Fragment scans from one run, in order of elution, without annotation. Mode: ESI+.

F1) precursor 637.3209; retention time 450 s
│ MZ │ RelativeIntensity │
│ 337.023 │ 100 │
│ 393.085 │ 56 │
│ 168.107 │ 42 │
│ 581.243 │ 42 │
│ 338.028 │ 40 │
│ 257.055 │ 37 │
│ 177.109 │ 36 │
│ 163.016 │ 35 │
│ 173.151 │ 35 │
│ 175.016 │ 35 │
│ 239.051 │ 29 │
│ 270.222 │ 27 │
│ 307.754 │ 27 │
│ 133.084 │ 26 │

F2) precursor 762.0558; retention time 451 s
│ MZ │ RelativeIntensity │
│ 758.027 │ 100 │
│ 184.072 │ 62 │
│ 173.153 │ 25 │
│ 757.540 │ 24 │
│ 758.538 │ 18 │
│ 759.624 │ 18 │
│ 759.569 │ 17 │
│ 231.193 │ 17 │
│ 759.030 │ 15 │
│ 115.111 │ 15 │
│ 307.256 │ 15 │
│ 757.066 │ 14 │
│ 760.067 │ 14 │
│ 233.173 │ 14 │

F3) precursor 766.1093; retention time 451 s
│ MZ │ RelativeIntensity │
│ 764.513 │ 100 │
│ 762.535 │ 81 │
│ 763.039 │ 62 │
│ 762.034 │ 49 │
│ 763.536 │ 45 │
│ 184.074 │ 31 │
│ 173.154 │ 28 │
│ 117.090 │ 22 │
│ 764.030 │ 18 │
│ 155.113 │ 15 │
│ 231.192 │ 14 │
│ 758.097 │ 13 │
│ 249.186 │ 13 │
│ 119.087 │ 12 │

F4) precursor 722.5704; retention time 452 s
│ MZ │ RelativeIntensity │
│ 714.541 │ 100 │
│ 714.041 │ 87 │
│ 173.154 │ 58 │
│ 231.199 │ 53 │
│ 117.091 │ 48 │
│ 233.173 │ 46 │
│ 184.072 │ 45 │
│ 573.441 │ 37 │
│ 369.273 │ 36 │
│ 115.111 │ 34 │
│ 133.086 │ 34 │
│ 298.739 │ 34 │
│ 175.132 │ 33 │
│ 581.242 │ 33 │

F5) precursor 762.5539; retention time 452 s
│ MZ │ RelativeIntensity │
│ 760.585 │ 100 │
│ 184.073 │ 89 │
│ 759.634 │ 69 │
│ 759.031 │ 64 │
│ 758.042 │ 53 │
│ 115.112 │ 46 │
│ 758.538 │ 41 │
│ 759.566 │ 35 │
│ 173.152 │ 31 │
│ 760.660 │ 31 │
│ 745.557 │ 25 │
│ 199.126 │ 25 │
│ 760.289 │ 25 │
│ 118.095 │ 24 │

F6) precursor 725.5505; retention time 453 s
│ MZ │ RelativeIntensity │
│ 722.556 │ 100 │
│ 723.053 │ 63 │
│ 723.554 │ 27 │
│ 173.153 │ 26 │
│ 714.040 │ 17 │
│ 269.718 │ 10 │
│ 714.533 │ 10 │
│ 715.044 │ 9 │
│ 356.779 │ 7 │
│ 716.523 │ 7 │
│ 115.112 │ 7 │
│ 175.128 │ 7 │
│ 723.220 │ 6 │
│ 115.071 │ 6 │

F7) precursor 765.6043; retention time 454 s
│ MZ │ RelativeIntensity │
│ 763.042 │ 100 │
│ 762.537 │ 77 │
│ 762.039 │ 67 │
│ 763.539 │ 45 │
│ 173.154 │ 31 │
│ 763.968 │ 23 │
│ 146.094 │ 17 │
│ 115.113 │ 15 │
│ 231.196 │ 15 │
│ 289.241 │ 14 │
│ 174.157 │ 13 │
│ 764.038 │ 13 │
│ 689.520 │ 12 │
│ 400.416 │ 11 │

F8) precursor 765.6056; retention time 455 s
│ MZ │ RelativeIntensity │
│ 762.537 │ 100 │
│ 762.033 │ 90 │
│ 763.037 │ 76 │
│ 763.533 │ 27 │
│ 115.111 │ 25 │
│ 117.088 │ 15 │
│ 764.020 │ 14 │
│ 173.156 │ 10 │
│ 232.199 │ 9 │
│ 233.171 │ 9 │
│ 222.146 │ 9 │
│ 156.099 │ 9 │
│ 291.215 │ 9 │
│ 761.578 │ 9 │

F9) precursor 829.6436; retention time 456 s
│ MZ │ RelativeIntensity │
│ 173.153 │ 100 │
│ 231.195 │ 58 │
│ 175.131 │ 23 │
│ 243.177 │ 21 │
│ 269.718 │ 19 │
│ 233.174 │ 18 │
│ 115.112 │ 17 │
│ 347.275 │ 14 │
│ 405.316 │ 13 │
│ 214.155 │ 12 │
│ 159.136 │ 11 │
│ 270.218 │ 11 │
│ 289.235 │ 10 │
│ 309.281 │ 9 │

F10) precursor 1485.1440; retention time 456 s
│ MZ │ RelativeIntensity │
│ 173.154 │ 100 │
│ 115.112 │ 97 │
│ 117.089 │ 53 │
│ 852.477 │ 33 │
│ 231.191 │ 31 │
│ 176.133 │ 29 │
│ 289.232 │ 29 │
│ 733.586 │ 29 │
│ 1162.252 │ 29 │
│ 1478.581 │ 27 │
│ 118.092 │ 25 │

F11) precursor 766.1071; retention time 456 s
│ MZ │ RelativeIntensity │
│ 764.514 │ 100 │
│ 762.542 │ 56 │
│ 763.044 │ 40 │
│ 762.033 │ 32 │
│ 115.112 │ 24 │
│ 763.535 │ 22 │
│ 173.152 │ 19 │
│ 555.302 │ 17 │
│ 556.311 │ 14 │
│ 536.255 │ 10 │
│ 764.014 │ 10 │
│ 117.091 │ 9 │
│ 217.161 │ 9 │
│ 231.193 │ 8 │

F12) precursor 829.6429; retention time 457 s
│ MZ │ RelativeIntensity │
│ 173.153 │ 100 │
│ 231.195 │ 55 │
│ 115.112 │ 30 │
│ 175.132 │ 20 │
│ 289.238 │ 20 │
│ 214.153 │ 17 │
│ 174.156 │ 14 │
│ 269.720 │ 12 │
│ 117.090 │ 12 │
│ 233.174 │ 12 │
│ 347.277 │ 11 │
│ 309.279 │ 8 │
│ 405.319 │ 7 │
│ 270.219 │ 6 │

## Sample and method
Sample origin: Homo sapiens
MS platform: maXis
Study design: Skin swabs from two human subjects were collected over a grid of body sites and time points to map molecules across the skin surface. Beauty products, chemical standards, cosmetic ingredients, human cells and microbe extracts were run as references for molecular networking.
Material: skin swab
Title: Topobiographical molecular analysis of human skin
